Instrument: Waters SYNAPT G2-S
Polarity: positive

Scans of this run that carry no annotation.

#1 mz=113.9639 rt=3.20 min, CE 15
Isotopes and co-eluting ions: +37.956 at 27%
m/z: 69.5172, rel: 78 / m/z: 89.0376, rel: 100 / m/z: 90.8728, rel: 87 / m/z: 103.7937, rel: 87

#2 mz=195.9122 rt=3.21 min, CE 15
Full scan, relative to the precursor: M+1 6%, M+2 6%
m/z: 71.9309, rel: 70 / m/z: 72.9359, rel: 55 / m/z: 74.0964, rel: 35 / m/z: 108.9631, rel: 48 / m/z: 113.9644, rel: 100 / m/z: 123.8960, rel: 48 / m/z: 132.9068, rel: 52 / m/z: 136.0442, rel: 45 / m/z: 145.1034, rel: 65 / m/z: 165.0719, rel: 38

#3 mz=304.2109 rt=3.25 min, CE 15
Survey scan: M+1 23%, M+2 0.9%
m/z: 85.0277, rel: 97 / m/z: 97.0788, rel: 14 / m/z: 97.9911, rel: 16 / m/z: 109.9803, rel: 15 / m/z: 128.8761, rel: 17 / m/z: 131.0427, rel: 24 / m/z: 133.9797, rel: 21 / m/z: 140.8944, rel: 19 / m/z: 159.9956, rel: 25 / m/z: 172.8591, rel: 24
m/z: 180.8634, rel: 16 / m/z: 181.9320, rel: 40 / m/z: 188.9666, rel: 19 / m/z: 207.8759, rel: 42 / m/z: 209.8694, rel: 21 / m/z: 209.8748, rel: 45 / m/z: 210.2017, rel: 16 / m/z: 211.8750, rel: 21 / m/z: 212.1998, rel: 41 / m/z: 216.8349, rel: 13
m/z: 221.8483, rel: 29 / m/z: 227.8783, rel: 33 / m/z: 227.8844, rel: 100 / m/z: 236.9226, rel: 13 / m/z: 242.1578, rel: 53 / m/z: 268.9230, rel: 23 / m/z: 284.9279, rel: 19 / m/z: 304.2122, rel: 22

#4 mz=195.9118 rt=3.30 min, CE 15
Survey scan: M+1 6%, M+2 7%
m/z: 72.0896, rel: 31 / m/z: 72.9370, rel: 25 / m/z: 74.9387, rel: 17 / m/z: 110.9004, rel: 21 / m/z: 113.9618, rel: 65 / m/z: 117.9327, rel: 15 / m/z: 117.9604, rel: 16 / m/z: 120.9530, rel: 100 / m/z: 128.0612, rel: 20 / m/z: 132.9016, rel: 30
m/z: 134.9414, rel: 19 / m/z: 138.9436, rel: 29 / m/z: 156.9739, rel: 37 / m/z: 158.9604, rel: 26 / m/z: 187.0232, rel: 25 / m/z: 192.8672, rel: 37

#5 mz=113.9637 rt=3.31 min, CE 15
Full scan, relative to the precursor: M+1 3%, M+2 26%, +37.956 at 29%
m/z: 70.2945, rel: 61 / m/z: 99.7123, rel: 100

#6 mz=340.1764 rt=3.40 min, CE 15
m/z: 70.0645, rel: 32 / m/z: 91.0538, rel: 57 / m/z: 100.9920, rel: 38 / m/z: 111.0800, rel: 55 / m/z: 114.9541, rel: 60 / m/z: 118.0670, rel: 62 / m/z: 128.1402, rel: 30 / m/z: 133.0983, rel: 47 / m/z: 134.8936, rel: 68 / m/z: 136.9687, rel: 26
m/z: 144.0982, rel: 45 / m/z: 153.0705, rel: 41 / m/z: 155.0868, rel: 26 / m/z: 168.8565, rel: 55 / m/z: 204.0434, rel: 49 / m/z: 206.2012, rel: 34 / m/z: 210.8907, rel: 38 / m/z: 215.8202, rel: 32 / m/z: 225.8874, rel: 28 / m/z: 226.9294, rel: 38
m/z: 229.1659, rel: 38 / m/z: 234.8215, rel: 28 / m/z: 235.8221, rel: 100 / m/z: 249.8347, rel: 81 / m/z: 252.8463, rel: 28 / m/z: 262.8363, rel: 40 / m/z: 272.1767, rel: 41 / m/z: 282.8149, rel: 30

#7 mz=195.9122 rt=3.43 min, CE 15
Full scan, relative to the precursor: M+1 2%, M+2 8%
m/z: 72.0442, rel: 23 / m/z: 72.9374, rel: 100 / m/z: 73.0160, rel: 35 / m/z: 108.0541, rel: 43 / m/z: 114.9859, rel: 23 / m/z: 115.9630, rel: 31 / m/z: 124.8930, rel: 27 / m/z: 128.9899, rel: 23 / m/z: 156.9623, rel: 25

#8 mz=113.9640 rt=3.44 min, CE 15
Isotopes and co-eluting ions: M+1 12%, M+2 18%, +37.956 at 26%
m/z: 88.2023, rel: 100 / m/z: 101.1717, rel: 32

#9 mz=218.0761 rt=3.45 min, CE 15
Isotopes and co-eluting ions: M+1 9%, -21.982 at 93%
m/z: 70.9594, rel: 25 / m/z: 89.9649, rel: 32 / m/z: 108.0104, rel: 18 / m/z: 115.0539, rel: 36 / m/z: 118.9205, rel: 31 / m/z: 120.9532, rel: 20 / m/z: 124.0001, rel: 24 / m/z: 131.8631, rel: 18 / m/z: 136.9314, rel: 100 / m/z: 148.9099, rel: 26
m/z: 150.9143, rel: 49 / m/z: 159.0793, rel: 24 / m/z: 159.0929, rel: 32 / m/z: 163.0360, rel: 54 / m/z: 164.0376, rel: 32 / m/z: 164.0434, rel: 27 / m/z: 177.0040, rel: 39 / m/z: 190.0844, rel: 20 / m/z: 203.1502, rel: 32

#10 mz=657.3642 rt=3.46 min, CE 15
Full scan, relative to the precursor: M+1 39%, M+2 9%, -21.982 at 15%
m/z: 173.0857, rel: 1 / m/z: 195.1208, rel: 1 / m/z: 262.1330, rel: 1 / m/z: 303.1351, rel: 1 / m/z: 407.7109, rel: 1 / m/z: 419.2290, rel: 1 / m/z: 423.4373, rel: 1 / m/z: 431.9345, rel: 1 / m/z: 440.7533, rel: 1 / m/z: 491.1001, rel: 1
m/z: 494.4879, rel: 1 / m/z: 496.3153, rel: 1 / m/z: 523.8562, rel: 1 / m/z: 533.0654, rel: 2 / m/z: 533.5912, rel: 1 / m/z: 551.9096, rel: 1 / m/z: 555.7825, rel: 1 / m/z: 556.6635, rel: 1 / m/z: 575.3337, rel: 1 / m/z: 589.2761, rel: 1
m/z: 604.9637, rel: 1 / m/z: 613.6707, rel: 1 / m/z: 621.9658, rel: 1 / m/z: 624.2986, rel: 1 / m/z: 639.4746, rel: 1 / m/z: 642.9795, rel: 1 / m/z: 649.6004, rel: 1 / m/z: 657.3633, rel: 100

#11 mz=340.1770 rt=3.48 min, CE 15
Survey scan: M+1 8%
m/z: 58.9193, rel: 52 / m/z: 76.9899, rel: 51 / m/z: 86.8874, rel: 51 / m/z: 108.9137, rel: 100 / m/z: 116.0713, rel: 36 / m/z: 116.1104, rel: 53 / m/z: 125.1630, rel: 41 / m/z: 134.1620, rel: 41 / m/z: 137.0428, rel: 41 / m/z: 185.1072, rel: 42
m/z: 197.1178, rel: 58 / m/z: 205.9005, rel: 52 / m/z: 229.0269, rel: 35 / m/z: 233.7362, rel: 46 / m/z: 250.0616, rel: 47 / m/z: 255.9344, rel: 59 / m/z: 266.2633, rel: 36 / m/z: 266.8564, rel: 58 / m/z: 271.1228, rel: 75 / m/z: 279.9700, rel: 41
m/z: 293.0680, rel: 57 / m/z: 302.8786, rel: 36 / m/z: 305.0440, rel: 44 / m/z: 308.0406, rel: 36 / m/z: 314.8945, rel: 41 / m/z: 315.0227, rel: 54 / m/z: 323.7938, rel: 52 / m/z: 329.1887, rel: 46

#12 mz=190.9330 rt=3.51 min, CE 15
m/z: 93.0685, rel: 45 / m/z: 104.9553, rel: 83 / m/z: 107.1240, rel: 90 / m/z: 113.8961, rel: 88 / m/z: 131.0757, rel: 51 / m/z: 132.9052, rel: 95 / m/z: 135.0468, rel: 58 / m/z: 149.0755, rel: 100 / m/z: 150.9153, rel: 46 / m/z: 162.0979, rel: 44

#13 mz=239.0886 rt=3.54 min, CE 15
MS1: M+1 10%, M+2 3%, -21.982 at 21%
m/z: 56.9657, rel: 22 / m/z: 66.9861, rel: 18 / m/z: 73.0288, rel: 41 / m/z: 110.9762, rel: 100 / m/z: 112.9699, rel: 14 / m/z: 113.9659, rel: 12 / m/z: 122.9777, rel: 17 / m/z: 128.9865, rel: 9 / m/z: 132.9036, rel: 32 / m/z: 136.1182, rel: 9
m/z: 138.8857, rel: 19 / m/z: 138.9683, rel: 27 / m/z: 140.8650, rel: 12 / m/z: 148.9089, rel: 9 / m/z: 149.0289, rel: 9 / m/z: 150.9138, rel: 18 / m/z: 151.9254, rel: 15 / m/z: 151.9712, rel: 9 / m/z: 156.8898, rel: 20 / m/z: 156.9803, rel: 91
m/z: 169.9364, rel: 22 / m/z: 170.9197, rel: 17 / m/z: 172.9079, rel: 18 / m/z: 192.9556, rel: 17 / m/z: 198.0211, rel: 9 / m/z: 202.0483, rel: 10 / m/z: 225.0336, rel: 15 / m/z: 239.0926, rel: 9

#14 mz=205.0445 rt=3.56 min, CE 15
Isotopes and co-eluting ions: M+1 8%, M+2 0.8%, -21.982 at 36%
m/z: 59.8953, rel: 22 / m/z: 65.0401, rel: 16 / m/z: 70.0514, rel: 20 / m/z: 82.9574, rel: 17 / m/z: 83.8684, rel: 27 / m/z: 84.9606, rel: 30 / m/z: 115.0559, rel: 73 / m/z: 117.0574, rel: 61 / m/z: 118.0626, rel: 19 / m/z: 118.0665, rel: 24
m/z: 130.0626, rel: 55 / m/z: 130.0667, rel: 54 / m/z: 132.0798, rel: 26 / m/z: 132.9048, rel: 53 / m/z: 133.0848, rel: 23 / m/z: 136.0237, rel: 20 / m/z: 138.9630, rel: 22 / m/z: 142.0633, rel: 29 / m/z: 144.0786, rel: 31 / m/z: 146.0591, rel: 41
m/z: 147.0992, rel: 16 / m/z: 147.9088, rel: 20 / m/z: 149.9057, rel: 70 / m/z: 150.0618, rel: 16 / m/z: 167.9147, rel: 19 / m/z: 170.0614, rel: 100 / m/z: 188.0710, rel: 26 / m/z: 190.9310, rel: 30

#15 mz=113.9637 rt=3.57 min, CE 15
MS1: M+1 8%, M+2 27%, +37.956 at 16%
m/z: 65.0424, rel: 92 / m/z: 79.0539, rel: 100 / m/z: 103.3611, rel: 100 / m/z: 103.4513, rel: 88

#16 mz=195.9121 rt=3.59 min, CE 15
m/z: 72.9377, rel: 48 / m/z: 78.9854, rel: 27 / m/z: 110.9744, rel: 18 / m/z: 111.1295, rel: 31 / m/z: 113.9623, rel: 95 / m/z: 120.9535, rel: 100 / m/z: 124.8973, rel: 23 / m/z: 131.0612, rel: 35 / m/z: 132.0690, rel: 20 / m/z: 133.0645, rel: 33
m/z: 138.9657, rel: 35 / m/z: 180.0377, rel: 33 / m/z: 181.0421, rel: 29

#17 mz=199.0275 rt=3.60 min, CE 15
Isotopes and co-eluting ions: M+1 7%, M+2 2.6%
m/z: 72.9355, rel: 32 / m/z: 96.9627, rel: 19 / m/z: 116.9638, rel: 17 / m/z: 120.9525, rel: 28 / m/z: 122.9501, rel: 100 / m/z: 130.0658, rel: 44 / m/z: 142.0344, rel: 13 / m/z: 156.8924, rel: 35 / m/z: 156.9760, rel: 13 / m/z: 159.0928, rel: 22
m/z: 190.0143, rel: 20

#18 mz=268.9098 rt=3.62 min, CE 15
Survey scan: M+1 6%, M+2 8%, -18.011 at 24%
m/z: 71.0827, rel: 100 / m/z: 86.9183, rel: 46 / m/z: 94.1166, rel: 71 / m/z: 107.0516, rel: 58 / m/z: 114.9576, rel: 62 / m/z: 132.9038, rel: 64 / m/z: 148.8837, rel: 89 / m/z: 153.0622, rel: 61 / m/z: 155.8621, rel: 81 / m/z: 157.8932, rel: 66
m/z: 166.1050, rel: 59 / m/z: 168.8875, rel: 56 / m/z: 170.9062, rel: 71 / m/z: 172.8452, rel: 61 / m/z: 176.0511, rel: 46 / m/z: 182.8431, rel: 59 / m/z: 182.9330, rel: 67 / m/z: 190.9596, rel: 48 / m/z: 210.8804, rel: 79 / m/z: 216.9371, rel: 54
m/z: 219.9694, rel: 54 / m/z: 220.0345, rel: 59 / m/z: 233.0709, rel: 81 / m/z: 236.2212, rel: 54 / m/z: 236.9911, rel: 76 / m/z: 252.1689, rel: 58 / m/z: 253.2767, rel: 56 / m/z: 255.1905, rel: 76

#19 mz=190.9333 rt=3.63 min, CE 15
m/z: 107.0471, rel: 76 / m/z: 107.9603, rel: 97 / m/z: 132.0815, rel: 89 / m/z: 132.9018, rel: 30 / m/z: 132.9065, rel: 100 / m/z: 132.9677, rel: 54 / m/z: 180.0336, rel: 86

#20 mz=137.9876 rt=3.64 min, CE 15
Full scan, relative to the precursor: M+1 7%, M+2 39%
m/z: 55.0277, rel: 100

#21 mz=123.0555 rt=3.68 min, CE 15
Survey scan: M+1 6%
m/z: 69.5523, rel: 94 / m/z: 80.0490, rel: 100 / m/z: 84.9607, rel: 42 / m/z: 123.0557, rel: 67

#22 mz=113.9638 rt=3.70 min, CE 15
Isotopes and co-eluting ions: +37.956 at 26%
m/z: 54.0278, rel: 36 / m/z: 54.9781, rel: 28 / m/z: 58.0750, rel: 42 / m/z: 62.0499, rel: 28 / m/z: 62.8957, rel: 40 / m/z: 67.0552, rel: 28 / m/z: 72.8807, rel: 100 / m/z: 80.9164, rel: 53 / m/z: 82.0787, rel: 37 / m/z: 85.9990, rel: 36
m/z: 91.0541, rel: 53 / m/z: 105.1247, rel: 85 / m/z: 107.9248, rel: 62

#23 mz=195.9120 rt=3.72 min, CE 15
m/z: 71.9283, rel: 27 / m/z: 72.9370, rel: 25 / m/z: 90.9505, rel: 56 / m/z: 101.0397, rel: 26 / m/z: 112.9923, rel: 61 / m/z: 113.9621, rel: 42 / m/z: 123.9567, rel: 58 / m/z: 126.0134, rel: 100 / m/z: 126.9025, rel: 41 / m/z: 132.9043, rel: 25
m/z: 140.8944, rel: 29 / m/z: 141.0709, rel: 54 / m/z: 183.0469, rel: 63

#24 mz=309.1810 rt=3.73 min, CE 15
m/z: 120.0573, rel: 9 / m/z: 192.8658, rel: 4 / m/z: 192.8738, rel: 3 / m/z: 208.8797, rel: 4 / m/z: 209.8733, rel: 100 / m/z: 210.8737, rel: 24 / m/z: 210.8851, rel: 6 / m/z: 227.8831, rel: 29 / m/z: 228.8828, rel: 4 / m/z: 245.8967, rel: 5
m/z: 250.9011, rel: 32 / m/z: 251.8985, rel: 7 / m/z: 268.9124, rel: 5

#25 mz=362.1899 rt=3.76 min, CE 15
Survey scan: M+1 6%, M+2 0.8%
m/z: 55.0788, rel: 32 / m/z: 79.0674, rel: 37 / m/z: 82.0947, rel: 28 / m/z: 121.0288, rel: 27 / m/z: 152.0559, rel: 59 / m/z: 152.1033, rel: 40 / m/z: 163.1092, rel: 30 / m/z: 172.0710, rel: 25 / m/z: 173.0626, rel: 33 / m/z: 200.8156, rel: 26
m/z: 213.9366, rel: 30 / m/z: 214.8695, rel: 26 / m/z: 216.1818, rel: 70 / m/z: 231.7608, rel: 32 / m/z: 242.8544, rel: 24 / m/z: 244.2104, rel: 28 / m/z: 246.8204, rel: 37 / m/z: 246.8520, rel: 33 / m/z: 266.0838, rel: 100 / m/z: 267.8203, rel: 27
m/z: 270.2607, rel: 32 / m/z: 302.1915, rel: 45 / m/z: 321.1002, rel: 74 / m/z: 333.8055, rel: 33 / m/z: 349.1389, rel: 49 / m/z: 356.1930, rel: 53 / m/z: 357.1847, rel: 34 / m/z: 362.1898, rel: 96

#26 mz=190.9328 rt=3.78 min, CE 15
m/z: 107.0471, rel: 41 / m/z: 107.0524, rel: 98 / m/z: 110.8503, rel: 48 / m/z: 118.9496, rel: 43 / m/z: 135.0418, rel: 100 / m/z: 135.0564, rel: 63 / m/z: 135.1370, rel: 57 / m/z: 135.1533, rel: 41 / m/z: 176.9877, rel: 74 / m/z: 178.0782, rel: 59

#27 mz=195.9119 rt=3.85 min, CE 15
m/z: 71.9282, rel: 15 / m/z: 74.0972, rel: 24 / m/z: 89.9385, rel: 20 / m/z: 120.9535, rel: 100 / m/z: 123.8415, rel: 27 / m/z: 123.8960, rel: 16 / m/z: 132.9040, rel: 20 / m/z: 138.9524, rel: 16 / m/z: 153.0616, rel: 24 / m/z: 159.9981, rel: 19
m/z: 167.0843, rel: 15

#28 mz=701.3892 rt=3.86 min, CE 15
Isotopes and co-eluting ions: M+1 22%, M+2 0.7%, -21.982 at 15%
m/z: 201.9102, rel: 5 / m/z: 263.1375, rel: 4 / m/z: 322.8510, rel: 3 / m/z: 358.8228, rel: 4 / m/z: 359.3748, rel: 3 / m/z: 420.7517, rel: 10 / m/z: 440.1198, rel: 3 / m/z: 440.8047, rel: 4 / m/z: 444.2654, rel: 4 / m/z: 450.9503, rel: 9
m/z: 469.3101, rel: 4 / m/z: 494.2383, rel: 3 / m/z: 503.1159, rel: 4 / m/z: 511.7696, rel: 3 / m/z: 524.7292, rel: 10 / m/z: 548.4969, rel: 4 / m/z: 552.9283, rel: 7 / m/z: 573.0288, rel: 3 / m/z: 608.5615, rel: 5 / m/z: 613.2204, rel: 4
m/z: 621.3291, rel: 7 / m/z: 627.6245, rel: 5 / m/z: 643.3816, rel: 3 / m/z: 676.2830, rel: 4 / m/z: 684.6979, rel: 4 / m/z: 688.2768, rel: 3 / m/z: 694.2771, rel: 7 / m/z: 701.3838, rel: 100

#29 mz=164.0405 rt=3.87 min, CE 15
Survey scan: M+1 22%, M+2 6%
m/z: 84.9351, rel: 31 / m/z: 84.9386, rel: 98 / m/z: 84.9586, rel: 62 / m/z: 100.9595, rel: 78 / m/z: 104.9611, rel: 45 / m/z: 108.9616, rel: 89 / m/z: 150.0262, rel: 100

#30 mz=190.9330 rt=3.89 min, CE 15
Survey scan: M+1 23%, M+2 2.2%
m/z: 55.0316, rel: 26 / m/z: 63.0654, rel: 23 / m/z: 66.0361, rel: 24 / m/z: 83.9844, rel: 32 / m/z: 86.0399, rel: 19 / m/z: 90.9490, rel: 21 / m/z: 91.8802, rel: 58 / m/z: 97.9990, rel: 37 / m/z: 99.9426, rel: 29 / m/z: 107.0486, rel: 44
m/z: 118.9684, rel: 33 / m/z: 125.0834, rel: 38 / m/z: 127.0622, rel: 18 / m/z: 132.9027, rel: 46 / m/z: 136.1155, rel: 24 / m/z: 146.0234, rel: 31 / m/z: 152.9034, rel: 100 / m/z: 156.8002, rel: 37 / m/z: 164.8867, rel: 20 / m/z: 165.0309, rel: 43
m/z: 165.0709, rel: 18 / m/z: 166.0408, rel: 46 / m/z: 166.0954, rel: 33 / m/z: 168.9283, rel: 31 / m/z: 172.1953, rel: 20 / m/z: 176.0582, rel: 21 / m/z: 182.2080, rel: 36 / m/z: 186.1183, rel: 40
